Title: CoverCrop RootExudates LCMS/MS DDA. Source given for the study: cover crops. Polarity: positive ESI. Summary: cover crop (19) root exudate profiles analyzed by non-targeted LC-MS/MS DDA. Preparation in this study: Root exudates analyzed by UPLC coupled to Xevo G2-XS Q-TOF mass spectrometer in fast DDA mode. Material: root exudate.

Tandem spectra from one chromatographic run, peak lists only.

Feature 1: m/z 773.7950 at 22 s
# m/z	Intensität
214.915	0.14
328.894	0.08
328.905	0.06
344.878	1.00
442.893	0.07
458.869	0.09
474.835	0.13
588.830	0.09
604.791	0.08
612.832	0.07
613.821	0.10
614.821	0.07
629.838	0.06
696.013	0.06

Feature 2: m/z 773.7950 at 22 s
# m/z	Intensität
214.918	0.06
328.897	0.09
344.877	1.00
345.878	0.08
474.831	0.11
498.827	0.06
544.884	0.07
572.838	0.12
588.811	0.14
590.823	0.07
612.817	0.06
702.803	0.07
728.783	0.10
744.694	0.06

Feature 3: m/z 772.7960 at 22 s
# m/z	Intensität
214.920	0.17
328.891	0.04
328.902	0.10
344.877	1.00
458.857	0.10
474.838	0.09
482.844	0.04
513.457	0.04
542.983	0.04
572.838	0.04
612.816	0.16
613.822	0.06
688.819	0.05
727.801	0.08

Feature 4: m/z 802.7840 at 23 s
# m/z	Intensität
344.875	0.35
414.883	0.31
458.855	0.31
474.826	0.20
474.845	0.43
572.842	0.35
573.835	0.33
574.822	0.25
574.838	0.78
686.823	0.18
688.821	1.00
689.831	0.20
702.782	0.18
742.789	0.26

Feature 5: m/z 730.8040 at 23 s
# m/z	Intensität
214.918	0.71
328.897	1.00
442.887	0.43
458.855	0.40
460.857	0.44
474.841	0.33
574.843	0.49
575.836	0.27
576.819	0.32
576.843	0.50
588.814	0.28
614.817	0.27
672.891	0.25
689.826	0.28

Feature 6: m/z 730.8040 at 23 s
# m/z	Intensität
214.918	1.00
313.927	0.27
328.903	0.33
329.897	0.26
330.897	0.28
344.872	0.39
458.869	0.28
459.854	0.25
558.857	0.29
574.831	0.26
575.847	0.72
576.844	0.36
588.831	0.28
599.858	0.33

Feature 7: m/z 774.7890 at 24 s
# m/z	Intensität
214.923	0.22
328.893	0.16
344.878	1.00
344.895	0.17
382.927	0.12
458.856	0.28
459.869	0.14
474.839	0.40
588.819	0.26
589.818	0.12
599.856	0.12
604.800	0.37
612.810	0.16
615.813	0.16

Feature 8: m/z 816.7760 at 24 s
# m/z	Intensität
214.918	0.12
344.870	0.17
344.892	0.11
458.853	0.13
458.872	0.12
572.835	0.50
572.857	0.29
588.812	0.65
589.815	0.12
612.863	0.11
686.835	0.19
702.791	1.00
703.792	0.35
704.793	0.13

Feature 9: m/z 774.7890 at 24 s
# m/z	Intensität
214.910	0.19
214.923	0.58
328.891	0.28
328.908	0.28
344.868	0.34
344.882	1.00
344.894	0.29
399.917	0.29
588.824	0.30
589.814	0.21
596.837	0.21
614.821	0.17
711.834	0.19
728.795	0.27

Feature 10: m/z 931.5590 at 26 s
# m/z	Intensität
139.918	0.16
240.868	0.59
325.854	0.09
341.820	1.00
426.787	0.09
426.806	0.08
442.763	0.44
442.781	0.30
527.751	0.24
543.724	0.31
545.736	0.07
628.689	0.28
628.706	0.65
644.696	0.08

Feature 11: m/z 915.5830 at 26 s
# m/z	Intensität
240.866	0.62
240.879	0.18
325.848	0.24
341.821	1.00
410.816	0.16
426.803	0.66
442.765	0.56
511.773	0.37
527.752	0.76
543.716	0.17
612.721	0.70
628.696	0.74
628.720	0.23
630.702	0.19

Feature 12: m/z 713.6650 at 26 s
# m/z	Intensität
139.916	0.41
224.897	0.02
240.866	1.00
240.877	0.28
241.872	0.03
325.838	0.20
325.853	0.13
341.818	0.49
341.842	0.02
410.816	0.06
410.835	0.10
412.830	0.03
426.796	0.12
609.889	0.03

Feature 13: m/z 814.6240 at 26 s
# m/z	Intensität
139.912	0.21
240.867	0.99
242.864	0.06
325.845	0.41
341.817	1.00
410.828	0.13
426.796	0.46
442.771	0.15
442.787	0.13
460.134	0.04
511.767	0.10
527.750	0.37
612.720	0.08
612.739	0.05

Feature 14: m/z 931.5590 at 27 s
# m/z	Intensität
139.914	0.21
240.868	0.68
341.819	1.00
426.801	0.47
442.759	0.37
442.775	0.36
444.769	0.17
527.735	0.29
527.756	0.23
543.715	0.48
590.752	0.11
628.690	0.69
628.711	0.43
644.689	0.23

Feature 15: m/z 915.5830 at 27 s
# m/z	Intensität
139.916	0.34
240.866	0.67
325.849	0.26
341.814	0.32
341.825	1.00
410.820	0.16
426.793	0.74
442.763	0.38
511.765	0.24
527.750	0.85
612.712	0.26
612.736	0.46
628.696	0.83
713.678	0.20

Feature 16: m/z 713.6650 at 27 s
# m/z	Intensität
62.093	0.03
139.916	0.39
240.866	1.00
242.868	0.06
325.835	0.09
325.846	0.27
327.847	0.03
341.818	0.35
410.823	0.08
426.783	0.06
426.802	0.06
426.830	0.03
442.761	0.05
527.742	0.05

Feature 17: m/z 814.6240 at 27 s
# m/z	Intensität
139.916	0.50
240.865	1.00
240.877	0.28
325.846	0.58
341.819	0.67
341.843	0.08
426.795	0.65
442.772	0.35
448.901	0.08
527.741	0.16
527.768	0.08
612.739	0.15
628.693	0.12
802.904	0.14

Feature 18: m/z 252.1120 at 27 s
# m/z	Intensität
69.036	0.07
71.056	0.16
72.079	0.13
72.087	0.13
74.064	0.07
80.057	0.08
85.027	0.13
90.090	1.00
97.029	0.09
109.029	0.17
114.060	0.06
127.041	0.10
128.090	0.07
151.038	0.06

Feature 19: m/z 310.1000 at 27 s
# m/z	Intensität
95.066	0.03
104.106	0.58
104.112	0.23
114.055	0.04
125.001	0.02
127.072	0.57
128.073	0.02
149.959	0.02
172.118	0.02
184.066	1.00
185.067	0.05
185.074	0.04
292.153	0.12
292.165	0.14

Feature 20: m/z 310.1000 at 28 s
# m/z	Intensität
97.079	0.26
104.104	0.29
104.109	1.00
127.072	0.70
128.076	0.14
141.109	0.18
149.966	0.17
184.059	0.30
184.069	0.45
185.074	0.13
208.097	0.13
265.148	0.14
292.151	0.13
292.171	0.15

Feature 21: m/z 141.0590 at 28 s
# m/z	Intensität
57.046	0.07
68.023	0.06
68.057	0.02
81.057	0.05
82.041	1.00
84.065	0.02
85.050	0.29
95.062	0.08
96.082	0.06
97.029	0.07
97.076	0.03
97.082	0.02
99.066	0.12
141.059	0.02

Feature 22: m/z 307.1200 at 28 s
# m/z	Intensität
84.084	0.10
102.054	0.63
102.063	0.13
114.055	1.00
114.092	0.11
116.073	0.17
128.072	0.37
130.084	0.09
139.088	0.12
146.082	0.21
146.092	0.13
155.076	0.10
174.081	0.17
211.110	0.47

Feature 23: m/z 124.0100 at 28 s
# m/z	Intensität
68.049	0.05
78.035	0.83
79.036	0.07
80.050	0.71
81.053	0.07
94.065	0.04
94.071	0.04
95.060	0.04
96.071	0.08
96.076	0.04
96.088	0.09
97.077	1.00
109.064	0.03
122.025	0.05

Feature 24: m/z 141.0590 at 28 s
# m/z	Intensität
57.049	0.05
68.025	0.13
82.040	1.00
85.048	0.12
85.055	0.30
95.058	0.03
95.063	0.04
96.081	0.05
97.078	0.04
99.068	0.17
99.077	0.03
109.047	0.04
123.093	0.03
123.099	0.03

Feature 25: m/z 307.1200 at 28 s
# m/z	Intensität
86.062	0.11
102.053	0.45
102.058	0.20
114.056	1.00
116.070	0.14
118.089	0.12
128.070	0.33
139.086	0.08
146.081	0.31
172.097	0.07
174.075	0.19
197.093	0.17
211.109	0.31
229.121	0.08

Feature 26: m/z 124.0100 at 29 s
# m/z	Intensität
50.018	0.03
51.027	0.03
53.038	0.04
78.034	0.66
79.036	0.19
79.045	0.10
80.050	1.00
81.047	0.06
81.054	0.08
81.062	0.05
95.061	0.09
95.069	0.03
96.066	0.03
97.078	0.76

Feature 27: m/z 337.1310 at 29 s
# m/z	Intensität
102.056	0.40
114.056	0.62
140.070	0.31
142.084	0.68
146.085	0.36
158.083	0.47
160.101	0.26
183.116	0.16
186.071	0.51
186.080	1.00
204.084	0.40
211.109	0.83
269.121	0.18
283.130	0.30

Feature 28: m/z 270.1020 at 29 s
# m/z	Intensität
60.043	0.31
84.047	0.10
84.087	0.16
85.030	0.12
86.063	0.15
110.060	0.10
127.073	0.42
132.067	0.19
139.072	0.13
151.076	1.00
152.080	0.10
191.069	0.38
203.095	0.10
225.118	0.18

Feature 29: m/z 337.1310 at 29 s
# m/z	Intensität
114.052	0.39
127.080	0.26
139.071	0.16
142.087	0.31
146.080	0.35
158.085	0.60
186.075	1.00
204.087	0.31
205.098	0.23
211.111	0.86
223.108	0.21
231.087	0.21
283.137	0.25
302.175	0.18

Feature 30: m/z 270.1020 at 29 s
# m/z	Intensität
60.042	0.24
60.049	0.12
110.104	0.11
111.048	0.14
121.072	0.24
132.063	0.15
139.069	0.15
139.076	0.14
145.070	0.16
151.078	1.00
158.066	0.19
163.094	0.18
191.067	0.41
191.077	0.26

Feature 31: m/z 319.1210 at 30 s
# m/z	Intensität
114.056	0.10
130.047	0.10
130.056	0.14
133.070	0.16
142.055	0.09
145.075	0.08
186.078	1.00
211.102	0.09
231.120	0.07
234.123	0.08
234.136	0.08
241.122	0.07
273.097	0.07
274.107	0.08

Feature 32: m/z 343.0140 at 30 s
# m/z	Intensität
99.047	0.18
109.066	0.22
127.077	1.00
149.031	0.12
150.095	0.15
180.084	0.17
180.093	0.23
181.094	0.23
206.770	0.17
213.129	0.15
241.070	0.16
255.184	0.17
326.073	0.51
326.086	0.20

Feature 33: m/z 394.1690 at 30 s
# m/z	Intensität
114.055	0.06
120.081	0.06
123.088	0.07
127.074	0.30
214.146	0.12
216.067	0.05
226.149	0.20
244.155	1.00
245.159	0.24
288.140	0.05
317.176	0.05
331.137	0.04
358.199	0.05
376.201	0.22

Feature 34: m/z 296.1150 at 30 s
# m/z	Intensität
110.048	0.03
127.074	1.00
148.070	0.04
165.056	0.07
167.078	0.06
180.092	0.05
193.046	0.18
193.057	0.04
207.137	0.06
232.132	0.03
235.131	0.15
250.147	0.03
251.082	0.03
278.138	0.04

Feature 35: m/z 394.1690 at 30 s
# m/z	Intensität
127.071	0.27
127.080	0.45
134.101	0.10
186.077	0.11
214.143	0.37
226.148	0.39
236.113	0.10
244.155	1.00
244.169	0.44
245.153	0.17
245.161	0.13
350.169	0.10
376.193	0.32
377.193	0.20

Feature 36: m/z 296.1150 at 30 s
# m/z	Intensität
85.052	0.07
111.049	0.04
127.073	1.00
140.077	0.04
165.054	0.05
167.077	0.04
183.065	0.07
193.044	0.19
205.118	0.04
206.092	0.05
207.137	0.04
235.131	0.15
260.115	0.05
278.132	0.07

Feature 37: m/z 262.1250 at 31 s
# m/z	Intensität
97.024	0.03
97.033	0.06
102.054	0.15
115.040	0.03
127.040	0.03
130.051	1.00
144.063	0.17
162.070	0.03
162.078	0.03
197.102	0.03
226.135	0.03
226.147	0.06
244.153	0.52
245.160	0.03

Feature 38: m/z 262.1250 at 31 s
# m/z	Intensität
69.042	0.04
96.041	0.06
97.027	0.04
97.035	0.06
102.054	0.17
115.040	0.04
127.044	0.04
130.051	1.00
144.062	0.04
144.069	0.06
162.077	0.06
244.140	0.07
244.157	0.45
245.162	0.08

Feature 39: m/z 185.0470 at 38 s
# m/z	Intensität
82.028	0.08
84.960	0.38
93.050	0.07
93.056	0.07
95.017	0.09
98.965	0.12
106.053	0.07
106.063	0.08
110.051	0.08
111.057	0.07
112.083	0.12
139.076	1.00
140.074	0.10
141.023	0.17

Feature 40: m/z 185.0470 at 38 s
# m/z	Intensität
68.025	0.04
69.000	0.05
84.957	0.10
85.058	0.07
94.040	0.04
97.028	0.26
97.051	0.11
98.965	0.07
112.076	0.08
139.072	1.00
139.083	0.29
140.073	0.10
140.080	0.09
141.013	0.04

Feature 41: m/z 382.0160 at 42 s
# m/z	Intensität
94.033	0.21
118.085	0.20
122.026	1.00
136.060	0.06
136.119	0.06
140.035	0.39
143.051	0.06
158.980	0.05
160.058	0.06
186.970	0.08
229.127	0.11
241.166	0.06
261.027	0.11
262.033	0.08

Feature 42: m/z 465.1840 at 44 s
# m/z	Intensität
88.040	0.07
98.061	0.16
132.057	0.09
167.082	0.08
189.002	0.06
200.091	0.08
235.122	0.15
236.093	0.08
236.115	0.09
261.090	0.09
287.005	0.07
303.158	1.00
304.156	0.29
324.999	0.11

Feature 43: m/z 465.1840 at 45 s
# m/z	Intensität
98.059	0.12
176.073	0.07
190.092	0.14
206.026	0.05
218.074	0.08
224.089	0.05
235.103	0.15
235.115	0.12
238.103	0.09
239.134	0.06
250.096	0.05
250.107	0.08
256.100	0.09
303.156	1.00

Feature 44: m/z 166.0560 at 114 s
# m/z	Intensität
77.040	0.12
79.054	0.08
84.962	1.00
91.054	0.16
93.069	0.09
103.053	0.50
103.060	0.30
104.056	0.14
120.083	0.99
124.054	0.09
124.076	0.15
125.092	0.09
135.031	0.11
137.052	0.17

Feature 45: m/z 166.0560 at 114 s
# m/z	Intensität
65.041	0.10
77.040	0.32
77.043	0.12
84.961	0.64
92.054	0.11
93.069	0.18
103.051	0.31
103.056	0.90
104.068	0.17
110.032	0.11
120.082	1.00
120.088	0.38
121.083	0.17
123.066	0.11

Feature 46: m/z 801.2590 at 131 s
# m/z	Intensität
291.124	0.03
316.182	0.13
322.124	0.07
525.115	0.04
568.131	0.03
583.303	0.04
610.229	0.05
620.537	0.11
640.286	0.04
648.215	0.07
700.063	0.04
715.356	0.08
741.259	0.03
801.263	1.00

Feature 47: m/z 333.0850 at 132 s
# m/z	Intensität
69.070	0.09
94.073	0.10
115.049	0.09
127.023	0.08
168.909	0.07
172.094	0.23
172.108	1.00
179.075	0.07
185.052	0.13
202.150	0.08
217.061	0.15
240.089	0.07
248.057	0.11
287.100	0.08

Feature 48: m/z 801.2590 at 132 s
# m/z	Intensität
112.041	0.05
340.116	0.05
391.113	0.05
394.167	0.05
585.275	0.05
650.133	0.05
660.046	0.07
732.597	0.06
735.183	0.05
757.054	0.07
780.172	0.09
792.215	0.10
793.302	0.07
801.269	1.00

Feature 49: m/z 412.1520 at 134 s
# m/z	Intensität
94.070	0.08
107.055	0.08
136.064	0.09
136.071	0.14
152.048	0.12
162.043	0.21
168.030	0.15
172.123	0.10
180.090	0.27
207.084	0.12
250.131	1.00
278.977	0.11
335.995	0.09
368.122	0.13

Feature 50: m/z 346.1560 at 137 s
# m/z	Intensität
86.096	0.07
96.050	0.05
110.063	0.05
116.066	0.07
121.031	0.09
132.062	0.06
150.058	0.07
184.134	0.08
196.192	0.09
214.146	1.00
215.140	0.07
215.150	0.17
234.154	0.17
257.110	0.05

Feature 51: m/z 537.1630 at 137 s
# m/z	Intensität
115.035	0.50
167.080	0.57
218.961	0.61
233.119	1.00
247.970	0.57
262.134	0.74
270.990	0.63
274.111	0.63
305.053	0.52
392.204	0.57
417.140	0.54
462.094	0.54
475.000	0.57
488.187	0.54

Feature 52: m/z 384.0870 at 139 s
# m/z	Intensität
136.062	0.06
162.079	0.14
163.075	0.02
188.051	0.02
188.057	0.04
192.048	0.05
192.058	0.05
206.064	0.04
206.074	0.05
216.075	0.03
234.064	0.13
252.074	1.00
253.074	0.07
253.087	0.04

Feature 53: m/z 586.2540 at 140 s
# m/z	Intensität
145.049	0.03
190.033	0.02
244.153	0.64
245.168	0.11
263.171	0.04
272.117	0.03
377.170	0.03
406.226	0.04
408.073	0.03
425.098	0.03
526.107	0.02
568.262	1.00
569.251	0.09
569.274	0.09

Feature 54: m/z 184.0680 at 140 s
# m/z	Intensität
56.945	0.06
65.042	0.06
84.961	1.00
93.069	0.06
96.079	0.11
98.962	0.13
112.019	0.07
124.061	0.06
124.080	0.28
124.112	0.08
124.898	0.15
142.056	0.08
167.062	0.06
184.068	0.07

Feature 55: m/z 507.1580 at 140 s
# m/z	Intensität
84.052	0.05
212.113	0.04
229.106	0.04
249.975	0.06
266.104	0.05
276.029	0.04
327.123	1.00
328.121	0.11
328.132	0.14
334.167	0.05
342.163	0.06
345.125	0.04
371.176	0.04
472.159	0.04

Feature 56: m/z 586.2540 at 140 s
# m/z	Intensität
97.026	0.05
123.015	0.05
126.049	0.05
177.043	0.05
235.081	0.05
239.089	0.06
244.154	0.86
245.152	0.18
314.140	0.07
353.048	0.07
521.645	0.06
568.261	1.00
569.256	0.35
586.262	0.13

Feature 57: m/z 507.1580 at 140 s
# m/z	Intensität
204.135	0.06
208.069	0.08
261.135	0.10
263.065	0.13
263.122	0.14
303.989	0.07
323.060	0.10
327.111	0.23
327.124	1.00
327.226	0.16
328.129	0.43
368.180	0.08
371.145	0.07
375.863	0.06

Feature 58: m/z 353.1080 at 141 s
# m/z	Intensität
85.055	0.56
103.074	0.44
105.039	0.53
126.068	0.93
143.068	0.98
186.021	0.54
192.085	0.46
195.090	0.88
205.087	1.00
236.145	0.44
250.133	0.75
258.131	0.42
267.110	0.51
319.253	0.54

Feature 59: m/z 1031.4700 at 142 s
# m/z	Intensität
79.985	0.05
115.085	0.10
205.086	0.06
457.176	0.06
634.298	0.18
634.324	0.08
702.996	0.05
742.347	0.18
819.383	0.11
930.894	0.05
952.432	0.05
979.198	0.05
1022.456	0.45
1031.464	1.00

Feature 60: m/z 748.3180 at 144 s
# m/z	Intensität
127.051	0.25
244.147	0.19
244.159	0.31
392.026	0.09
485.116	0.10
515.172	0.14
617.869	0.13
651.673	0.13
659.701	0.10
683.195	0.14
698.317	0.09
730.312	0.50
731.321	0.10
748.313	1.00

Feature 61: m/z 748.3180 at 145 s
# m/z	Intensität
174.033	0.14
213.117	0.14
227.146	0.16
244.165	0.20
394.232	0.16
562.556	0.18
607.644	0.16
659.201	0.36
683.203	0.26
695.250	0.13
723.241	0.22
730.313	1.00
730.345	0.19
739.742	0.20

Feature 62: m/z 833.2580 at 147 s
# m/z	Intensität
142.026	0.10
261.074	0.07
415.062	0.14
436.177	0.07
535.728	0.09
554.191	0.13
581.759	0.06
586.093	0.07
638.664	0.07
642.236	0.07
670.173	0.06
685.155	0.07
751.856	0.07
833.256	1.00

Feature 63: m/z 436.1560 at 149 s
# m/z	Intensität
110.073	0.32
138.059	0.29
155.039	0.28
207.077	0.44
242.057	0.22
276.095	0.28
292.162	0.22
293.116	0.23
293.158	0.23
322.119	0.26
335.105	0.31
339.132	1.00
339.152	0.35
345.102	0.22

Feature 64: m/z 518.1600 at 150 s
# m/z	Intensität
132.048	0.08
219.058	0.21
226.080	0.07
239.122	0.07
241.097	0.07
318.001	0.06
318.179	0.08
338.174	0.09
347.101	0.21
356.127	1.00
356.141	0.67
404.218	0.17
458.710	0.07
500.206	0.06

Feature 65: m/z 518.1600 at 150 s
# m/z	Intensität
126.053	0.05
176.057	0.06
245.180	0.08
258.174	0.06
300.086	0.05
306.984	0.05
319.111	0.04
341.123	0.05
345.062	0.06
356.131	1.00
379.062	0.05
393.120	0.05
410.154	0.08
435.176	0.06

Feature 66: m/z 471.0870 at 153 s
# m/z	Intensität
165.016	0.11
185.039	0.04
267.084	0.07
269.066	0.03
280.169	0.03
301.090	0.05
311.063	0.03
316.250	0.03
329.086	1.00
330.084	0.07
347.097	0.10
409.117	0.07
411.090	0.03
423.099	0.03

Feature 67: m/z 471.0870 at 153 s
# m/z	Intensität
75.043	0.07
84.083	0.05
163.109	0.05
165.025	0.11
185.040	0.06
263.105	0.10
329.082	1.00
329.106	0.06
330.092	0.19
347.097	0.06
347.112	0.07
365.135	0.05
409.108	0.04
454.229	0.05

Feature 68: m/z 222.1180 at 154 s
# m/z	Intensität
122.090	0.08
132.095	0.07
134.061	0.05
146.098	0.14
147.104	0.07
148.041	0.05
158.094	0.11
160.106	0.24
162.093	0.05
162.127	1.00
163.100	0.06
163.135	0.11
204.137	0.07
222.120	0.08

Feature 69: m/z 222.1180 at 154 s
# m/z	Intensität
121.087	0.08
121.096	0.07
122.099	0.06
146.094	0.17
147.103	0.09
148.072	0.08
150.979	0.06
160.114	0.28
162.129	1.00
163.130	0.17
164.103	0.14
164.117	0.12
176.071	0.06
204.140	0.09

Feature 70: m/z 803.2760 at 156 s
# m/z	Intensität
115.043	0.06
282.061	0.06
286.166	0.05
318.179	0.07
550.144	0.06
550.190	0.12
604.650	0.09
619.208	0.10
650.297	0.05
700.689	0.07
785.256	0.05
786.047	0.07
787.255	0.08
803.276	1.00

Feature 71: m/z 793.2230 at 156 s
# m/z	Intensität
97.030	0.04
169.132	0.06
292.104	0.05
362.149	0.05
401.049	0.07
499.090	0.06
542.690	0.06
567.588	0.05
632.148	0.10
646.951	0.06
671.320	0.05
687.907	0.21
744.340	0.05
793.234	1.00

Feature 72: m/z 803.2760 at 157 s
# m/z	Intensität
229.074	0.28
441.121	0.69
533.573	0.33
534.482	0.39
538.193	0.38
544.702	0.59
550.172	0.66
550.191	0.47
586.627	0.29
642.671	1.00
701.988	0.33
786.258	0.31
787.250	0.52
788.081	0.36

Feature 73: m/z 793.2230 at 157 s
# m/z	Intensität
126.057	0.08
225.107	0.07
367.033	0.07
374.082	0.07
384.245	0.07
410.655	0.07
530.104	0.09
535.006	0.21
607.695	0.07
751.078	0.07
758.326	0.06
775.273	0.10
784.263	0.09
793.218	1.00

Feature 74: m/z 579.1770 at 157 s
# m/z	Intensität
110.077	0.43
151.041	0.41
234.060	0.59
269.126	1.00
318.116	0.56
372.085	0.49
372.105	0.88
377.099	0.60
387.055	0.47
414.247	0.88
491.086	0.49
493.063	0.53
504.092	0.44
563.185	0.69

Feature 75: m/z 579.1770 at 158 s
# m/z	Intensität
184.066	0.23
242.119	0.39
242.154	0.27
277.140	0.26
338.208	0.30
341.128	0.29
392.113	0.99
417.148	0.30
418.123	1.00
445.265	0.28
453.362	0.28
462.214	0.30
477.175	0.28
499.136	0.24

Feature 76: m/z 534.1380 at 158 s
# m/z	Intensität
89.110	0.04
157.058	0.03
241.140	0.03
258.993	0.04
315.828	0.03
323.152	0.03
344.855	0.03
372.106	1.00
372.127	0.11
372.184	0.04
373.104	0.13
374.107	0.04
397.093	0.05
529.510	0.03

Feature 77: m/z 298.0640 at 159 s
# m/z	Intensität
91.053	0.07
117.066	0.05
124.047	0.06
136.061	1.00
136.071	0.16
150.090	0.05
164.025	0.05
167.070	0.10
172.917	0.05
194.057	0.09
212.059	0.28
227.072	0.05
262.169	0.05
281.120	0.05

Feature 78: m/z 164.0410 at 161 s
# m/z	Intensität
65.037	0.07
77.035	0.06
77.038	0.15
91.056	1.00
93.054	0.11
94.050	0.05
118.038	0.09
119.047	0.23
119.054	0.37
121.055	0.07
121.088	0.18
122.091	0.53
132.046	0.07
147.040	0.08

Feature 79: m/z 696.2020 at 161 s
# m/z	Intensität
324.148	0.14
409.092	0.13
433.207	0.11
444.130	1.00
444.146	0.34
445.134	0.26
468.126	0.44
468.142	0.19
480.144	0.16
487.121	0.12
528.159	0.11
546.162	0.60
547.167	0.17
678.213	0.14

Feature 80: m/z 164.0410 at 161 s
# m/z	Intensität
91.056	1.00
91.065	0.15
92.056	0.08
109.066	0.09
117.056	0.11
119.045	0.11
119.051	0.28
120.049	0.16
120.085	0.15
121.052	0.12
121.068	0.11
122.062	0.15
122.083	0.29
146.022	0.09

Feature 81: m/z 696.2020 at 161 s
# m/z	Intensität
355.087	0.07
434.095	0.08
439.104	0.08
444.130	1.00
445.133	0.26
457.116	0.09
468.120	0.09
468.138	0.25
546.155	0.13
546.170	0.35
547.195	0.08
558.162	0.08
576.177	0.17
696.212	0.44

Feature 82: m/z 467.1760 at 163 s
# m/z	Intensität
96.053	0.52
127.068	0.53
127.073	1.00
132.981	0.57
189.049	0.57
216.088	0.65
228.106	0.48
288.125	0.55
306.111	0.70
322.166	0.50
380.860	0.46
387.153	0.46
406.153	0.50
410.152	0.46

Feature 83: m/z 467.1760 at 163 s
# m/z	Intensität
138.060	0.53
156.996	0.41
172.107	0.42
214.851	0.44
219.113	0.39
266.108	0.43
280.095	0.37
284.888	0.85
292.082	0.52
301.138	0.47
333.189	0.73
403.108	0.46
421.211	0.48
431.212	1.00

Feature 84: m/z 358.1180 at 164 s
# m/z	Intensität
100.110	1.00
114.095	0.98
148.050	0.84
154.058	0.88
198.045	0.77
206.118	0.64
215.095	0.80
226.051	0.82
226.082	0.64
229.126	0.71
248.092	0.68
250.181	0.59
262.097	0.86
269.128	0.64

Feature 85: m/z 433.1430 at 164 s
# m/z	Intensität
70.067	0.37
153.041	0.60
182.078	1.00
230.998	0.59
279.045	0.39
292.049	0.28
305.088	0.42
323.041	0.34
334.108	0.30
350.816	0.38
374.029	0.28
376.126	0.31
415.150	0.46
416.153	0.28

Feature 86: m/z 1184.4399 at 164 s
# m/z	Intensität
869.285	0.67
911.522	0.23
951.800	0.30
1036.576	0.21
1039.532	0.78
1046.800	0.21
1095.716	0.39
1100.392	1.00
1148.259	0.28
1150.711	0.45
1159.701	0.34
1178.734	0.48
1179.427	0.35
1179.745	0.35

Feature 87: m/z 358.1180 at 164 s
# m/z	Intensität
70.073	0.63
91.055	0.54
116.070	0.56
117.010	0.60
126.096	0.96
173.094	0.71
175.129	0.75
177.990	0.92
223.154	0.52
226.124	0.54
232.117	0.65
258.092	0.54
272.014	0.88
274.134	1.00

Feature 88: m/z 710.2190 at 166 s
# m/z	Intensität
337.071	0.24
357.102	0.22
444.117	0.32
444.139	0.23
445.146	0.45
452.234	0.23
457.112	0.52
457.129	0.27
529.181	0.24
546.162	0.98
564.175	1.00
590.192	0.34
617.711	0.23
692.222	0.52

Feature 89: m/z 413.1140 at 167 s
# m/z	Intensität
86.098	0.08
120.065	0.10
129.075	0.08
134.029	0.08
136.063	0.57
137.065	0.12
162.041	1.00
178.139	0.08
218.054	0.11
227.137	0.08
233.937	0.08
281.100	0.15
307.163	0.11
395.177	0.09

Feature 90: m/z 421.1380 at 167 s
# m/z	Intensität
108.083	0.58
181.068	0.47
193.049	0.55
208.064	0.73
213.133	0.77
220.094	0.55
245.164	0.48
261.029	0.55
294.975	0.65
305.142	0.52
315.072	0.53
316.151	1.00
358.144	0.75
394.149	0.77

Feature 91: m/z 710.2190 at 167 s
# m/z	Intensität
246.983	0.03
444.137	0.18
546.155	0.22
546.177	0.14
547.162	0.06
564.157	0.04
564.184	0.25
582.145	0.03
590.190	0.04
591.186	0.06
692.216	0.05
692.261	0.03
693.210	0.03
710.226	1.00
